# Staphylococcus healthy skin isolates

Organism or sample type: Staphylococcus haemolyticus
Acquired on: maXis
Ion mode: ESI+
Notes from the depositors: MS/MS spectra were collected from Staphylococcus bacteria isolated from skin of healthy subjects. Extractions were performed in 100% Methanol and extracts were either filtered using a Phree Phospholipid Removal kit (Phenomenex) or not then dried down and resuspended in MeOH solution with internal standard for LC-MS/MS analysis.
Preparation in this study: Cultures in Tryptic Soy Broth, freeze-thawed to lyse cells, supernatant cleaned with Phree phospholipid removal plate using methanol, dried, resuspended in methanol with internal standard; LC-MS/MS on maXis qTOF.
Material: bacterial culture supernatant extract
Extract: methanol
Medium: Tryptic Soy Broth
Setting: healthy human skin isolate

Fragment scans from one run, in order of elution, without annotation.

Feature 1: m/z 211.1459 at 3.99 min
strong (>30%): 211.148
medium (5-30%): 149.063 154.109 155.151 164.151 167.158
weak (<5%): 185.067

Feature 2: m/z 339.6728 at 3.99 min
strong (>30%): 199.090 209.009 213.087 239.115 257.084 258.116 293.134 325.146 328.160
medium (5-30%): 169.124 179.129 211.154 221.118 234.944 239.150 249.973 293.195 338.152

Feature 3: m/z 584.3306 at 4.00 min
strong (>30%): 229.150 231.123 244.124 259.120 326.205
medium (5-30%): 116.067 120.085 126.023 183.146 211.144 242.148 245.133 263.138 340.234 344.187 356.164 360.195 469.259

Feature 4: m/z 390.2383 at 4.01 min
strong (>30%): 120.083 188.148 226.122 245.164 273.163 277.154 278.171
medium (5-30%): 118.058 129.076 149.027 175.105 189.148 217.169 243.174 244.130 251.145 311.210 388.205

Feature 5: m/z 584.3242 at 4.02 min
strong (>30%): 183.152 211.146 229.157 231.127 259.115 326.210 327.220 344.175 360.178 469.268
medium (5-30%): 217.138 241.161 244.130 245.119 259.087 274.145 345.193 356.173

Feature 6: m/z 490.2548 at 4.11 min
strong (>30%): 229.154
medium (5-30%): 120.085 138.058 169.079 172.074 208.130 225.127 230.158 244.138 263.136 279.081 281.212 293.214 310.231 318.133 359.151 402.180 490.259

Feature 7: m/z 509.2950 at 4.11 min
strong (>30%): 116.072 199.137 229.127 245.099 281.151 326.209 380.158 394.232 507.214
medium (5-30%): 148.024 183.149 231.128 249.164 278.162 279.132 342.183 447.172 507.297

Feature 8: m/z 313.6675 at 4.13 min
strong (>30%): 116.071 273.135 301.130
medium (5-30%): 117.073 160.055 178.063 183.153 188.047 206.057 207.060 211.148 274.139 302.132
weak (<5%): 189.052 205.072 231.083

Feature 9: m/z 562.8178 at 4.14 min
strong (>30%): 199.143 229.157 344.181
medium (5-30%): 113.059 116.072 118.081 171.150 202.064 227.102 230.116 245.136 275.126 322.088 334.150 360.201 398.192 461.235 464.247

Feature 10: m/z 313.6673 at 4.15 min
strong (>30%): 116.071 273.134 301.129
medium (5-30%): 178.064 183.143 188.045 200.167 206.055 207.066 274.137 277.212 302.131
weak (<5%): 160.051

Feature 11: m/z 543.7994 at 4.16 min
strong (>30%): 116.074 207.111 215.099 229.150 233.134 263.138
medium (5-30%): 120.054 136.078 187.111 245.101 253.144 295.145 323.156 369.217 408.144 420.166 443.082 523.842

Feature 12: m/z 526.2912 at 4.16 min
strong (>30%): 116.071 197.125 229.158
medium (5-30%): 186.121 199.143 201.111 227.129 244.139 245.118 252.142 267.142 271.078 279.166 316.203 322.151 349.186 506.196 523.308

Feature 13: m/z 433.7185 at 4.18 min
strong (>30%): 118.089 306.224
medium (5-30%): 116.073 119.089 120.083 180.100 195.156 223.145 224.990 226.124 229.120 229.155 251.147 279.139 307.213 375.160 387.165 401.074

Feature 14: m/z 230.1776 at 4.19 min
strong (>30%): 86.097 132.102 230.179
medium (5-30%): 132.077 133.105 151.104 156.077 166.096 181.108 182.102 184.164 185.167 202.081 211.092 212.080 212.125 212.165 220.772

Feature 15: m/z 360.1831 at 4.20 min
strong (>30%): 270.151 360.187
medium (5-30%): 167.076 168.081 169.088 180.081 181.087 198.091 214.147 229.107 240.102 254.160 258.150 282.151 300.159 301.160 314.177 342.177

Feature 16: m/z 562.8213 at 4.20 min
strong (>30%): 171.152 199.149 203.101 230.117 244.129 251.108 294.181 344.193 360.193 472.306 555.337 559.301
medium (5-30%): 172.093 199.107 216.134 227.084 227.113 275.061

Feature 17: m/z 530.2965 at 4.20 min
strong (>30%): 229.153 530.296
medium (5-30%): 117.063 172.071 185.158 186.096 186.119 211.152 213.158 215.144 230.159 244.132 255.118 292.164 294.159 308.196 336.189 478.275

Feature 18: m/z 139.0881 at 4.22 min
strong (>30%): 109.081 120.047 121.083

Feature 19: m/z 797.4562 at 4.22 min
strong (>30%): 116.072 185.170 186.119 187.110 213.128 229.141 230.114 285.160 300.196 326.168 344.184 351.169 455.276 485.308 583.327 797.450
medium (5-30%): 337.125 342.207

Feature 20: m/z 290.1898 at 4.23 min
strong (>30%): 110.074 116.048 116.073 167.061 178.133 243.123 245.046 248.142 251.159 252.153
medium (5-30%): 109.992 179.163 205.090 207.169 223.143 247.137 249.120 264.206

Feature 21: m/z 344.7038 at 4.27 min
strong (>30%): 110.071 158.093 159.074 175.121 206.110 223.163 230.156 231.122 231.145 244.107 244.134 250.161 251.144 259.181 270.177 300.170 328.200 329.191

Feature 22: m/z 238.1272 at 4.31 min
strong (>30%): 238.128
medium (5-30%): 149.060 150.137 163.080 176.107 197.134 220.121 223.098
weak (<5%): 177.114

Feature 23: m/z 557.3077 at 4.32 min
strong (>30%): 229.159 245.115 360.189
medium (5-30%): 148.052 246.116 248.126 263.143 287.183 326.199 345.196 427.277 455.272 456.267 477.248 535.331 554.349 555.236 557.307

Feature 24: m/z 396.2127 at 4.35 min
strong (>30%): 229.153 258.071 325.140 353.133
medium (5-30%): 116.066 183.150 200.063 203.108 212.048 213.140 223.036 231.128 240.048 258.099 266.115 291.123 316.143 334.142

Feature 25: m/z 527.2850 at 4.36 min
strong (>30%): 200.068 229.152 271.143 299.135
medium (5-30%): 120.087 146.065 201.073 211.146 222.098 230.154 231.153 244.122 269.166 273.127 283.106 299.077 300.124 417.292

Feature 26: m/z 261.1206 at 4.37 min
strong (>30%): 219.114 261.122
medium (5-30%): 121.100 136.070 178.066 237.128 244.114

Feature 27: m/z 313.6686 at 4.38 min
strong (>30%): 116.072 273.135
medium (5-30%): 86.093 120.081 183.149 188.042 205.066 206.055 211.145 231.124 274.139 301.130
weak (<5%): 195.108 213.148 239.178 302.132

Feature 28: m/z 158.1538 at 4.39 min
strong (>30%): 158.151
medium (5-30%): 125.962 140.078

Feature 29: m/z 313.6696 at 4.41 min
strong (>30%): 116.071 301.131
medium (5-30%): 88.105 183.150 188.047 206.056 211.145 231.126 273.133 274.139 302.125
weak (<5%): 201.117 231.077 312.113

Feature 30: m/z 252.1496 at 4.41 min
strong (>30%): 252.153
medium (5-30%): 130.067 229.078 233.119

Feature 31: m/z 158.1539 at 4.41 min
strong (>30%): 158.156
medium (5-30%): 112.082 117.076 117.955

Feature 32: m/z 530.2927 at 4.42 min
strong (>30%): 229.157
medium (5-30%): 115.079 120.083 132.106 155.076 211.160 214.118 239.237 245.129 255.110 276.178 302.142 310.130 311.176 337.116 373.171 398.189 430.138

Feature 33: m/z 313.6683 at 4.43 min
strong (>30%): 116.071 301.128
medium (5-30%): 116.026 118.054 120.076 183.138 200.173 206.055 211.134 211.152 235.119 237.180 238.119 256.212 271.043 273.139 274.141 296.194

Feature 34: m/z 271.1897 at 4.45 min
strong (>30%): 271.189
medium (5-30%): 121.069 170.923 184.107 185.088 211.077 211.202 225.232 226.070 229.203 253.084 269.099

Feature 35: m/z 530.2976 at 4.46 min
strong (>30%): 229.157
medium (5-30%): 110.065 229.087 238.053 244.125 245.136 256.132 274.157 286.172 312.264 316.140 327.081 376.191 376.222 421.345 428.222 497.339 530.305

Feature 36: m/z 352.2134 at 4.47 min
strong (>30%): 352.212
medium (5-30%): 221.092 239.167 263.172 306.208 307.214
weak (<5%): 93.073 138.061 152.042 152.074 154.052 193.098 230.160 254.121 279.202 290.214 324.223 350.196

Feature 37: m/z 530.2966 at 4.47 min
strong (>30%): 110.070 127.064 229.155 286.143
medium (5-30%): 147.076 155.077 188.149 214.121 243.099 278.108 291.167 311.156 327.089 335.059 339.220 440.260 456.287 511.292

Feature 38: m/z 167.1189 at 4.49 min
strong (>30%): 162.007 167.117
medium (5-30%): 120.082 138.057 143.993 150.007

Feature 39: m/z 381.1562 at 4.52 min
strong (>30%): 105.033 231.127 381.157
medium (5-30%): 120.077 132.081 160.046 175.041 178.073 186.099 229.104 232.128 233.100 235.105 241.158 296.105 326.170 363.214 379.157

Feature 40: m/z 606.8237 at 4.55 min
strong (>30%): 230.112
medium (5-30%): 136.076 183.153 217.120 229.157 231.111 232.112 245.131 261.125 337.222 348.201 357.194 365.204 366.166 366.213 375.187 595.318 604.286

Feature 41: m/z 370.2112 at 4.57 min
strong (>30%): 229.155 273.142 301.130
medium (5-30%): 94.058 116.076 198.143 201.120 206.054 240.045 241.174 254.104 256.104 259.035 279.145 284.105 305.015 347.152

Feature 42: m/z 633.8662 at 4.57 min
strong (>30%): 120.079 233.133 233.159 357.183 421.317 520.236 521.254
medium (5-30%): 166.081 184.068 261.120 261.166 315.161 358.191 376.189 426.237 427.251 484.277 521.207

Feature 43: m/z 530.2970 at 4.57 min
strong (>30%): 196.096 229.153 244.128 530.300
medium (5-30%): 177.125 226.082 230.158 247.162 257.132 278.099 286.157 297.262 369.107 377.217 397.255 399.172 437.177 522.338

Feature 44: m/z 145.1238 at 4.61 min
strong (>30%): 145.126
medium (5-30%): 89.063 103.080 107.051 109.107

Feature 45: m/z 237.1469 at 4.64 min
strong (>30%): 237.147
medium (5-30%): 184.898 219.121
weak (<5%): 232.063

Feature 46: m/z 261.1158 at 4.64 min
strong (>30%): 98.062 127.109 161.116 179.004 188.076 188.110 219.109 239.030 242.211
medium (5-30%): 229.117 259.256

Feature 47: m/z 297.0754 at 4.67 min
strong (>30%): 123.119 179.139 183.115 237.147 245.193 282.052 283.049 295.221
medium (5-30%): 141.081 197.008 212.027 237.102 258.249 267.066 270.151 277.131 295.107 295.169

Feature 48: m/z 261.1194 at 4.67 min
strong (>30%): 261.123
medium (5-30%): 91.054 136.078 184.063 184.183 185.065 203.153 204.059 216.000 219.098 220.122 236.891 252.044
weak (<5%): 239.092

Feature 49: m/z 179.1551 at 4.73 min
strong (>30%): 179.151
medium (5-30%): 97.061 123.098 163.110

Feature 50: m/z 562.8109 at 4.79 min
strong (>30%): 186.094 199.146 285.148 342.194
medium (5-30%): 120.033 244.113 261.161 291.291 326.172 344.158 344.186 360.186 445.217 452.253 455.262 472.226 486.305 561.283

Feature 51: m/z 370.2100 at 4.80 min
strong (>30%): 229.154 231.121 273.136 301.127
medium (5-30%): 86.096 99.047 132.103 183.150 197.193 211.138 217.055 230.161 259.098 273.057 302.128 303.120 328.093 368.230

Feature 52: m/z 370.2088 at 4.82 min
strong (>30%): 229.156
medium (5-30%): 86.100 132.087 192.035 206.065 207.080 209.114 211.144 230.167 231.114 241.035 255.117 273.133 274.139 287.014 323.057 324.039 355.270

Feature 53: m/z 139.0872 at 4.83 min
strong (>30%): 139.088
medium (5-30%): 109.078 121.078
weak (<5%): 120.044 131.972

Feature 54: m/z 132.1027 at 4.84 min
strong (>30%): 86.097 132.101

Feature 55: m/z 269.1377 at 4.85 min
strong (>30%): 269.136
medium (5-30%): 97.104 201.130 211.149 241.123
weak (<5%): 251.199

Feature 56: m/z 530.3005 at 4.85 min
strong (>30%): 229.156
medium (5-30%): 103.073 147.112 150.052 183.155 212.033 212.918 227.074 230.165 244.120 247.147 250.108 283.104 333.183 350.121 371.218 455.318 470.219

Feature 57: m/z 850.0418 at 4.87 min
strong (>30%): 808.001
medium (5-30%): 215.141 231.095 245.928 299.885 359.949 360.195 371.206 381.214 431.950 451.159 526.344 543.967 561.987 675.965 807.813 809.021 850.044

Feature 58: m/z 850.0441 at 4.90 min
strong (>30%): 807.996
medium (5-30%): 110.074 175.074 229.155 247.940 250.895 339.083 340.914 391.939 402.135 429.083 450.928 543.970 648.135 808.198 808.971 809.014 850.053

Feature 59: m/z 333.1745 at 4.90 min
strong (>30%): 220.134
medium (5-30%): 99.988 123.119 140.067 174.084 174.124 179.087 188.146 214.067 221.132 234.149 315.205 316.200 329.082 333.170
weak (<5%): 331.202

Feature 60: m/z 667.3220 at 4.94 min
strong (>30%): 264.113 292.107
medium (5-30%): 265.121 293.078 293.112
